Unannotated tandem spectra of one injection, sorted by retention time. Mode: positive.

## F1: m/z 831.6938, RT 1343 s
mass_to_charge = [184.0147, 813.6645];
int = [100, 19];

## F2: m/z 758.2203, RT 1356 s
mass_to_charge = [147.0658, 149.0450, 184.0735, 207.0326, 221.0845, 223.0639, 225.0432, 239.0952, 266.9993, 281.0513, 285.0098, 299.0620, 326.9661, 341.0179, 344.9767, 355.0703, 359.0287, 400.9851, 415.0370, 429.0887, 475.0031, 599.5959];
int = [28, 41, 41, 14, 46, 3, 19, 8, 9, 100, 7, 40, 15, 73, 10, 38, 29, 5, 46, 12, 5, 4];

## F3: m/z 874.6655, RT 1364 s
mass_to_charge = [184.0051, 526.2919, 690.5874, 813.8539, 814.6105, 815.5372];
int = [19, 5, 3, 12, 100, 41];

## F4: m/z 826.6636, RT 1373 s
mass_to_charge = [184.0555, 185.0067, 766.6047, 767.5580];
int = [100, 4, 7, 9];

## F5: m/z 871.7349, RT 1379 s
mass_to_charge = [129.0888, 160.1751, 184.0723, 255.8896, 368.8454, 369.1265, 387.2805, 442.0996, 463.5069, 489.5797, 490.7822, 555.4102, 615.4691, 632.4090, 688.5338, 790.7281];
int = [25, 25, 45, 24, 29, 25, 28, 24, 27, 23, 26, 23, 26, 21, 100, 26];

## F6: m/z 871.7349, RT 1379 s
mass_to_charge = [573.3776, 578.7221, 625.6781, 633.3911, 686.6752, 688.5720, 752.6770, 766.6385, 767.3754, 791.5274, 811.7070, 812.5213, 813.6354, 825.0418, 825.7053, 826.5554, 836.6535, 852.8726, 853.7831, 854.6838];
int = [3, 4, 4, 6, 4, 100, 4, 4, 4, 3, 17, 70, 13, 4, 10, 4, 7, 9, 15, 6];

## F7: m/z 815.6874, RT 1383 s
mass_to_charge = [184.0495, 185.0498, 186.0699, 796.6580, 797.7013];
int = [100, 25, 8, 7, 31];

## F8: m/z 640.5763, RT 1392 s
mass_to_charge = [339.3088, 340.2955, 341.2891, 535.4995, 604.7155, 605.5786, 622.8497, 623.5888];
int = [42, 78, 53, 3, 6, 93, 14, 100];

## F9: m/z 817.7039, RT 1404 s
mass_to_charge = [183.9921, 184.9727, 185.9902, 757.5272, 758.5106, 774.5490, 798.5588, 799.6171];
int = [100, 25, 8, 6, 11, 11, 14, 19];

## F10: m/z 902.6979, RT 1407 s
mass_to_charge = [184.0061, 592.5124, 719.6990, 842.6091, 843.5887, 866.5153, 884.6657];
int = [100, 7, 7, 37, 21, 4, 4];

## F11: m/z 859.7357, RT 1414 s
mass_to_charge = [184.0273, 385.2953, 386.2947, 413.3141, 469.4766, 474.3886, 475.3922, 621.4892, 676.6552, 718.7916, 782.7309, 799.7136, 800.6655, 801.8030, 823.7525, 824.7328, 829.5524, 841.7548, 842.7528];
int = [12, 22, 20, 5, 5, 91, 100, 10, 7, 7, 3, 3, 7, 4, 17, 10, 4, 57, 4];

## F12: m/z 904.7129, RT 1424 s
mass_to_charge = [184.0141, 467.3613, 507.4820, 531.4188, 575.5721, 589.4677, 592.4669, 613.5483, 720.6542, 721.6928, 769.6739, 843.6253, 844.6151, 845.6282, 846.6410, 851.7049, 868.7825, 869.7761, 885.7253, 886.8237, 887.7723];
int = [68, 3, 5, 6, 5, 4, 5, 9, 3, 4, 9, 17, 100, 25, 4, 15, 4, 35, 3, 5, 5];

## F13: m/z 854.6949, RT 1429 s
mass_to_charge = [184.0374, 185.0256, 794.5801, 795.6021];
int = [100, 5, 9, 10];

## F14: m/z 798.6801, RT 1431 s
mass_to_charge = [124.9994, 184.0733, 185.0763, 264.2682, 615.6232, 747.5161];
int = [3, 100, 14, 6, 4, 5];

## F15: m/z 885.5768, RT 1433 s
mass_to_charge = [147.1172, 191.1069, 403.1674, 435.1939, 459.2298, 495.2664, 551.3295, 552.3325, 553.2722, 607.3918, 609.3342, 610.3376, 665.3971, 666.4016, 679.4125, 680.4172, 685.3662, 741.4294, 797.4915, 798.4955, 885.5803];
int = [1, 2, 1, 1, 3, 2, 3, 1, 1, 2, 3, 1, 8, 2, 10, 3, 1, 1, 2, 1, 100];

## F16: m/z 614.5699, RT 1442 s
mass_to_charge = [264.3181, 278.3164, 313.2846, 341.3936, 368.4340, 392.4151, 415.2569, 579.6368, 595.7023, 596.7436, 597.5512];
int = [30, 4, 64, 63, 16, 44, 9, 100, 4, 9, 44];

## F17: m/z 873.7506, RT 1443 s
mass_to_charge = [184.0901, 309.3246, 488.3847, 546.5969, 571.3489, 576.5111, 591.6137, 599.7003, 617.5617, 634.6095, 635.4883, 672.6224, 689.8640, 690.6638, 704.7856, 778.6428, 799.5821, 813.7634, 814.7221, 815.7227, 827.8120, 837.8427, 838.7195, 843.7635, 854.8702, 855.9042, 856.7319, 873.7592];
int = [11, 6, 6, 6, 7, 11, 7, 7, 16, 14, 52, 10, 7, 26, 6, 9, 6, 16, 37, 15, 6, 72, 57, 14, 30, 76, 37, 100];

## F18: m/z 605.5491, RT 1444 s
mass_to_charge = [135.0650, 137.1192, 149.1142, 151.1209, 163.1583, 247.2393, 249.2541, 265.2285, 267.2248, 321.2635, 323.2624, 339.2989, 341.2778, 531.5083, 605.5549];
int = [9, 7, 8, 7, 5, 26, 9, 100, 36, 17, 3, 3, 43, 11, 66];

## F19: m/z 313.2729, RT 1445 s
mass_to_charge = [67.0958, 69.0650, 81.0814, 83.0847, 95.0756, 97.0861, 109.0968, 123.1106, 125.0835, 137.0756, 139.1687, 151.1754, 165.1413, 221.2454, 239.2197, 257.2167, 281.2505, 295.3065];
int = [4, 8, 31, 27, 38, 18, 35, 26, 12, 18, 6, 8, 6, 13, 79, 100, 5, 5];

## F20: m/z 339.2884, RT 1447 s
mass_to_charge = [81.0782, 83.0823, 93.0448, 95.1062, 97.0964, 107.1309, 109.0839, 111.0877, 121.0550, 123.0824, 125.0870, 135.1217, 137.0935, 139.1372, 149.0928, 151.1560, 153.1013, 163.1431, 165.1099, 177.1309, 191.2169, 205.2335, 247.2137, 265.2266, 283.2113, 321.3705];
int = [13, 8, 5, 20, 11, 4, 16, 9, 19, 7, 5, 23, 5, 5, 16, 7, 5, 10, 6, 8, 4, 3, 51, 100, 5, 6];

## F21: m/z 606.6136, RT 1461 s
mass_to_charge = [95.0853, 97.1010, 109.1012, 224.2374, 225.2409, 236.2375, 237.2408, 238.2432, 250.2533, 251.2566, 252.2692, 253.2723, 254.2481, 255.2516, 264.2688, 265.2719, 266.2843, 282.2793, 283.2825, 284.2955, 340.3576, 341.3608, 587.5964, 588.6078, 606.6141];
int = [4, 3, 3, 6, 5, 48, 37, 4, 8, 7, 12, 12, 9, 8, 100, 98, 72, 23, 22, 13, 28, 3, 6, 43, 4];

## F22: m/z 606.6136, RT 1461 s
mass_to_charge = [237.2882, 265.2922, 266.2700, 282.2955, 283.3028, 284.3180, 340.3973, 341.4030, 575.6368, 587.0845, 587.7429, 588.6046];
int = [10, 32, 14, 4, 3, 3, 4, 4, 16, 4, 100, 50];

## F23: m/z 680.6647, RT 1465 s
mass_to_charge = [109.1011, 133.0501, 147.1150, 184.7793, 210.9108, 229.2731, 264.2649, 272.9222, 298.3119, 302.0266, 353.8982, 357.2569, 373.7241, 383.3163, 407.3145, 411.3790, 501.3448, 545.8953, 575.5018, 585.0158, 600.5295, 632.5180, 662.6407];
int = [20, 16, 17, 16, 15, 15, 22, 15, 17, 16, 20, 18, 16, 79, 75, 19, 18, 15, 53, 14, 19, 19, 100];

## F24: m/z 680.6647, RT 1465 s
mass_to_charge = [295.2209, 323.3487, 381.3368, 383.3500, 407.2637, 409.2041, 423.3849, 436.5157, 495.5025, 521.5755, 547.5446, 568.4009, 575.5199, 604.6744, 622.5942, 624.4180, 644.6595, 645.5339, 662.5638, 663.5843, 680.6573];
int = [3, 3, 7, 17, 18, 4, 3, 3, 6, 5, 3, 4, 30, 11, 19, 16, 10, 10, 100, 43, 54];

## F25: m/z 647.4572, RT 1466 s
mass_to_charge = [147.1171, 189.1641, 291.1150, 347.1777, 348.1808, 385.2299, 403.2405, 441.2925, 442.2954, 479.2719, 591.3969, 592.4005, 647.4590];
int = [1, 1, 1, 6, 1, 2, 2, 15, 4, 1, 4, 1, 100];

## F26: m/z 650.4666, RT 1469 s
mass_to_charge = [348.4129, 349.8922, 386.6725, 387.8768, 441.8581, 443.3434, 444.3074, 537.4512, 592.7151, 593.5425, 594.4490];
int = [10, 6, 13, 11, 40, 100, 7, 4, 18, 59, 8];

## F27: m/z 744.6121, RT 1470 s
mass_to_charge = [471.3781, 473.3812, 499.4199, 501.4202, 521.4858, 703.3533];
int = [21, 11, 8, 11, 100, 4];

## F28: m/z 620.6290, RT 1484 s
mass_to_charge = [250.2534, 251.2568, 252.2701, 253.2725, 264.2689, 265.2720, 266.2841, 268.2638, 269.2667, 282.2795, 283.2827, 284.2956, 354.3736, 355.3769, 601.6109, 602.6234, 620.6315];
int = [16, 16, 11, 13, 94, 100, 59, 3, 3, 22, 24, 10, 24, 5, 5, 38, 4];

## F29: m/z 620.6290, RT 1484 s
mass_to_charge = [251.3107, 264.3242, 265.2566, 266.2542, 282.3020, 283.2780, 284.2749, 354.3612, 355.3510, 589.6359, 590.6127, 601.6490, 602.5148];
int = [7, 50, 46, 16, 6, 5, 3, 6, 5, 15, 5, 100, 68];

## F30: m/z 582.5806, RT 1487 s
mass_to_charge = [298.3352, 311.3261, 582.5881];
int = [63, 54, 100];

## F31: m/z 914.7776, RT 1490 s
mass_to_charge = [95.0854, 123.0260, 184.0732, 205.7911, 224.2346, 252.1609, 338.9031, 404.8187, 599.5190, 601.5159, 602.5263, 603.5427, 616.4999, 617.5040, 631.4924, 657.5087, 671.5579, 707.5573, 775.8818, 854.8798, 856.6152, 868.6229, 896.6486, 908.2389];
int = [66, 26, 68, 28, 31, 32, 33, 31, 39, 51, 38, 42, 47, 77, 81, 45, 39, 31, 39, 29, 96, 100, 44, 28];

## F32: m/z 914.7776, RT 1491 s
mass_to_charge = [591.5017, 592.4705, 593.4778, 599.5452, 600.5031, 601.4929, 602.5289, 603.5325, 611.5876, 613.6894, 614.5090, 615.4855, 616.5392, 617.4889, 618.4775, 619.5356, 631.5685, 635.4980, 641.6350, 657.5483, 659.5467, 854.7980, 856.7335, 868.8051, 879.7509, 895.9708, 896.9011, 897.7871];
int = [4, 7, 8, 15, 9, 16, 10, 12, 3, 6, 16, 28, 22, 54, 8, 11, 5, 3, 3, 4, 8, 4, 7, 6, 41, 5, 22, 100];

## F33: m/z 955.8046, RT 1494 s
mass_to_charge = [99.9485, 100.9577, 109.1006, 166.9219, 193.8420, 230.1516, 265.9311, 319.2264, 321.2381, 353.2908, 358.0659, 369.9020, 373.0651, 434.0211, 477.0136, 516.2653, 615.4974, 637.4786, 639.4954, 641.4193, 870.7246, 895.7337, 897.7419, 901.3348, 910.6730, 919.7336, 938.7153];
int = [3, 4, 4, 4, 3, 4, 4, 6, 8, 4, 4, 3, 4, 4, 4, 4, 5, 4, 18, 4, 7, 76, 34, 4, 6, 100, 7];

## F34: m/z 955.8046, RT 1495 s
mass_to_charge = [551.6268, 577.5435, 578.4830, 672.6500, 673.6320, 837.6948, 848.4778, 865.7256, 870.6561, 894.8232, 895.7628, 896.7137, 897.6611, 904.7932, 910.7064, 919.6635, 920.7686, 936.8201, 937.8196, 938.7821];
int = [4, 4, 6, 6, 4, 10, 5, 6, 11, 10, 66, 38, 49, 4, 7, 100, 6, 7, 21, 16];

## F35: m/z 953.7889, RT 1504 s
mass_to_charge = [105.9765, 184.0733, 319.2241, 353.2657, 613.4775, 639.4949, 671.5233, 673.5329, 868.7065, 893.7191, 895.7322, 896.7320, 953.7751];
int = [5, 29, 6, 10, 7, 6, 9, 8, 11, 43, 100, 5, 72];

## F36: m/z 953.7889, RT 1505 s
mass_to_charge = [653.5489, 654.5574, 656.6251, 671.5173, 673.5909, 846.6268, 864.6149, 868.8134, 876.6523, 893.7667, 894.7800, 895.7739, 917.8345, 918.8089, 935.8546, 936.7952];
int = [3, 4, 4, 12, 7, 5, 4, 21, 5, 36, 16, 100, 4, 8, 7, 5];

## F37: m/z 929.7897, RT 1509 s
mass_to_charge = [575.5878, 601.4716, 602.5275, 647.5847, 648.5975, 649.6243, 672.4358, 673.4514, 796.6310, 797.5588, 868.8065, 869.7161, 870.7683, 871.6871, 880.6575, 881.7769, 893.6698, 894.8209, 897.7143, 898.7736, 910.6714, 911.6557, 912.6370];
int = [3, 4, 3, 4, 4, 3, 4, 6, 5, 8, 4, 21, 10, 11, 5, 5, 41, 5, 4, 4, 91, 100, 69];

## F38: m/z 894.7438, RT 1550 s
mass_to_charge = [317.2110, 595.5570, 596.5215, 597.5468, 598.5438, 599.5442, 600.5708, 601.5655, 611.5095, 612.5001, 613.5059, 637.5450, 638.5291, 858.7556, 859.7740, 876.7902, 877.7838];
int = [12, 15, 27, 38, 47, 27, 6, 4, 8, 5, 4, 18, 9, 7, 6, 100, 93];

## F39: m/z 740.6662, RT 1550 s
mass_to_charge = [439.3495, 440.3499, 441.3726, 465.4059, 466.3716, 467.3541, 468.3821, 469.3749, 493.4248, 494.4009, 495.3992, 496.3979, 521.4496, 522.4428, 523.4215, 524.4487, 549.4834, 550.4641, 551.4877, 577.5024, 578.5076, 579.5076, 722.6296, 723.6046];
int = [26, 40, 4, 56, 100, 27, 27, 3, 12, 27, 11, 15, 11, 29, 6, 6, 13, 43, 6, 19, 80, 10, 29, 4];

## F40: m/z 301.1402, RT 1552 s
mass_to_charge = [112.1369, 126.1011, 137.0373, 151.1770, 155.0974, 169.1921, 171.0548, 185.1872, 190.9820, 192.0106, 203.1624, 219.1980, 222.0592, 227.1382, 230.0143, 231.1541, 236.1889, 240.1571, 241.1896, 245.1126, 248.2176, 257.2974, 281.9992, 283.2592];
int = [3, 28, 9, 7, 6, 16, 13, 25, 23, 6, 13, 11, 5, 13, 8, 13, 26, 38, 6, 100, 11, 10, 46, 40];

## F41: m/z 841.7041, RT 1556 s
mass_to_charge = [285.2612, 286.2421, 519.4644, 520.5219, 521.5179, 522.4899, 542.4434, 544.5651, 546.4945, 547.5942, 548.5215, 567.4766, 568.4927, 569.5411, 570.4687, 573.4874, 574.5281, 576.5501, 595.5085, 596.5234, 597.5284, 598.5380, 600.6185, 602.5842, 624.5290, 806.7538, 823.8541, 824.7400];
int = [9, 3, 10, 14, 83, 98, 4, 4, 7, 6, 4, 10, 13, 6, 9, 11, 17, 4, 7, 10, 6, 10, 4, 5, 4, 8, 18, 100];

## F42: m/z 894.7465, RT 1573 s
mass_to_charge = [595.9914, 597.1336, 597.7529, 598.5737, 599.4802, 600.4552, 601.5024, 859.7951, 860.7990, 877.9079, 878.5844, 879.5344];
int = [4, 7, 52, 24, 34, 13, 4, 8, 5, 100, 54, 4];

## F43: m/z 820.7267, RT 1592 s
mass_to_charge = [519.3760, 520.4127, 521.4109, 522.4163, 523.4395, 545.4015, 546.4199, 547.4310, 548.4357, 549.4376, 551.4952, 573.4809, 574.5086, 575.4792, 576.4736, 577.4749, 601.4953, 602.5157, 603.4890, 785.6847, 802.6641, 803.6851];
int = [5, 16, 42, 74, 73, 14, 44, 51, 31, 28, 3, 8, 31, 44, 24, 30, 4, 18, 21, 20, 10, 100];

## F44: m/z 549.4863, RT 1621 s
mass_to_charge = [121.0972, 123.0996, 135.0939, 137.1304, 149.1409, 163.1429, 177.2108, 211.1758, 219.2157, 221.2826, 237.2075, 238.2253, 239.2125, 246.2532, 247.3119, 263.2261, 264.2710, 265.2620, 266.3268, 285.2444, 293.2754, 311.3044, 313.2791, 319.2795, 320.2638, 321.2626, 474.4232, 475.5049];
int = [19, 19, 29, 18, 22, 11, 6, 41, 25, 6, 100, 10, 57, 6, 15, 11, 13, 65, 6, 17, 14, 7, 34, 13, 18, 11, 8, 18];

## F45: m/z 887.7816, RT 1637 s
mass_to_charge = [587.4767, 588.5046, 589.5046, 590.5042, 591.5415, 592.5634, 599.4719, 600.4999, 601.5257, 602.5235, 603.5035, 604.5120, 851.7567, 852.8372, 869.8063, 870.7608, 871.3862];
int = [58, 54, 64, 53, 5, 4, 19, 18, 54, 53, 5, 4, 9, 11, 62, 100, 3];

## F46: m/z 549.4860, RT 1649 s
mass_to_charge = [121.1050, 123.0989, 135.1077, 137.0963, 139.1270, 151.1330, 153.0933, 177.1751, 193.1532, 211.2205, 219.2190, 221.1843, 237.2374, 239.2320, 247.2477, 265.2502, 285.2486, 293.2032, 295.3432, 313.3124, 321.2723, 475.4689, 549.4942];
int = [15, 19, 26, 21, 4, 12, 5, 6, 5, 44, 24, 7, 100, 61, 19, 81, 17, 13, 3, 28, 12, 19, 88];

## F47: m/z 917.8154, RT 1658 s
mass_to_charge = [309.2837, 369.3186, 423.3484, 537.3389, 559.5601, 577.6036, 578.5786, 586.5098, 613.5513, 614.3147, 616.6318, 622.4476, 625.4620, 633.5358, 635.5836, 637.5676, 639.4336, 647.4905, 660.6398, 661.3177, 675.5470, 688.4626, 758.6062, 882.7054, 883.9810, 898.9383, 899.9740, 900.9711];
int = [10, 7, 7, 6, 9, 22, 43, 9, 44, 8, 8, 6, 7, 28, 34, 14, 11, 100, 9, 39, 11, 10, 6, 6, 9, 42, 17, 12];

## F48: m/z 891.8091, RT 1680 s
mass_to_charge = [341.2035, 447.5002, 533.6045, 553.5594, 561.3021, 563.7126, 576.5884, 577.6257, 578.5315, 579.4225, 583.6151, 589.4709, 591.5922, 592.6654, 599.6755, 603.6765, 607.5438, 617.7014, 618.5574, 623.3667, 626.3788, 636.7523, 773.8846, 856.7388, 873.0593, 873.9835, 874.7574, 891.8049];
int = [12, 13, 13, 17, 25, 20, 24, 28, 12, 15, 12, 37, 23, 30, 12, 14, 14, 27, 23, 14, 11, 13, 14, 14, 32, 27, 42, 100];

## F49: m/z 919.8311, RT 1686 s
mass_to_charge = [317.2311, 349.3662, 507.4142, 513.9061, 571.5784, 577.7380, 578.6953, 581.7271, 587.5342, 591.6077, 605.9105, 613.5489, 615.7437, 621.3360, 622.1552, 623.7104, 634.6749, 635.6843, 636.6027, 637.6978, 649.6323, 663.8522, 667.4217, 679.7723, 800.7639, 859.8123, 884.9343, 902.0577];
int = [19, 21, 20, 22, 24, 79, 21, 100, 22, 23, 25, 65, 44, 45, 19, 62, 19, 58, 24, 40, 68, 26, 22, 23, 29, 45, 35, 21];

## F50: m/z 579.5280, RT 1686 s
mass_to_charge = [121.1163, 123.1232, 125.1239, 135.1256, 136.1280, 137.1454, 149.1544, 150.1585, 151.1494, 152.1667, 163.1677, 165.1725, 166.2023, 221.2253, 239.1846, 240.2002, 247.2704, 248.2133, 249.2117, 265.2387, 266.2312, 267.2242, 313.2998, 314.2980, 321.2615, 322.2824, 504.4967, 577.4890];
int = [6, 13, 5, 17, 7, 15, 11, 6, 13, 6, 7, 11, 5, 8, 76, 41, 26, 24, 6, 100, 100, 24, 20, 21, 13, 15, 17, 6];

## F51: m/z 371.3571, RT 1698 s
mass_to_charge = [135.1474, 136.1662, 147.1578, 148.1732, 149.1785, 161.1933, 162.1827, 175.1653, 176.1743, 189.1968, 190.1931, 203.1972, 204.2182, 215.1809, 216.1829, 220.2355, 230.2341, 234.2308, 243.2025, 244.2254, 248.2545, 257.2685, 258.2466, 259.2403, 260.2376, 274.2622, 288.2788, 314.2679];
int = [38, 21, 34, 21, 25, 39, 31, 25, 23, 29, 28, 26, 35, 29, 41, 23, 33, 37, 48, 100, 25, 25, 63, 30, 69, 52, 61, 27];

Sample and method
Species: Homo sapiens
Study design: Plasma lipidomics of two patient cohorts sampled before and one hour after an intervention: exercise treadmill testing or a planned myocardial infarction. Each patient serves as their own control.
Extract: modified Folch chloroform/methanol
Material: plasma
Method: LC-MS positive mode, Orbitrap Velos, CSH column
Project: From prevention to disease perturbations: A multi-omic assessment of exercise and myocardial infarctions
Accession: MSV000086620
